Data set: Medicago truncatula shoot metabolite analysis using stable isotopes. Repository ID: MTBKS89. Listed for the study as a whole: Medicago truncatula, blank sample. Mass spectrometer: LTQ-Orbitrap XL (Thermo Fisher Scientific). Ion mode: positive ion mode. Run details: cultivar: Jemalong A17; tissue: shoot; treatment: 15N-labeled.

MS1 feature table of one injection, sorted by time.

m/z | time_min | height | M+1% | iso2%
149.107 | 5.10 | 1.4e5 | - | -
102.034 | 5.10 | 1.4e5 | - | -
167.013 | 5.13 | 2.6e5 | 6 | -
110.009 | 5.13 | 2.3e5 | 14 | 13
113.133 | 5.13 | 1.9e5 | 8 | -
158.003 | 5.13 | 1.7e5 | - | -
186.956 | 5.13 | 1.3e5 | - | -
131.083 | 5.13 | 1.1e5 | - | -
133.097 | 5.16 | 4.0e5 | 7 | 25
151.035 | 5.16 | 3.4e5 | 7 | 17
103.050 | 5.16 | 2.0e5 | - | -
119.107 | 5.16 | 1.5e5 | 9 | 9
324.247 | 5.16 | 1.1e5 | 13 | 22
391.285 | 5.18 | 3.7e5 | 28 | 4
117.068 | 5.18 | 2.5e5 | 6 | 84
133.123 | 5.21 | 5.2e5 | - | -
134.094 | 5.21 | 4.1e5 | 5 | 19
125.986 | 5.21 | 4.0e5 | 5 | -
130.086 | 5.21 | 2.5e5 | 8 | 13
117.081 | 5.21 | 2.5e5 | 5 | 11
132.004 | 5.21 | 1.2e5 | - | -
132.126 | 5.24 | 6.0e5 | - | -
163.133 | 5.24 | 4.7e5 | 9 | -
131.083 | 5.24 | 4.5e5 | 7 | 12
195.088 | 5.24 | 3.7e5 | - | -
171.149 | 5.24 | 2.1e5 | 10 | -
179.070 | 5.24 | 1.8e5 | 13 | -
208.191 | 5.24 | 1.7e5 | 10 | -
129.117 | 5.24 | 1.1e5 | - | -
165.071 | 5.26 | 5.4e5 | - | -
114.103 | 5.29 | 4.3e5 | - | -
185.115 | 5.31 | 1.7e5 | - | -
131.126 | 5.31 | 1.5e5 | - | -
153.111 | 5.34 | 4.5e5 | - | -
261.251 | 5.34 | 1.9e5 | - | -
209.045 | 5.34 | 1.3e5 | - | -
242.926 | 5.36 | 5.0e5 | - | -
125.034 | 5.36 | 1.7e5 | - | -
265.239 | 5.36 | 1.6e5 | - | -
310.913 | 5.36 | 1.4e5 | - | -
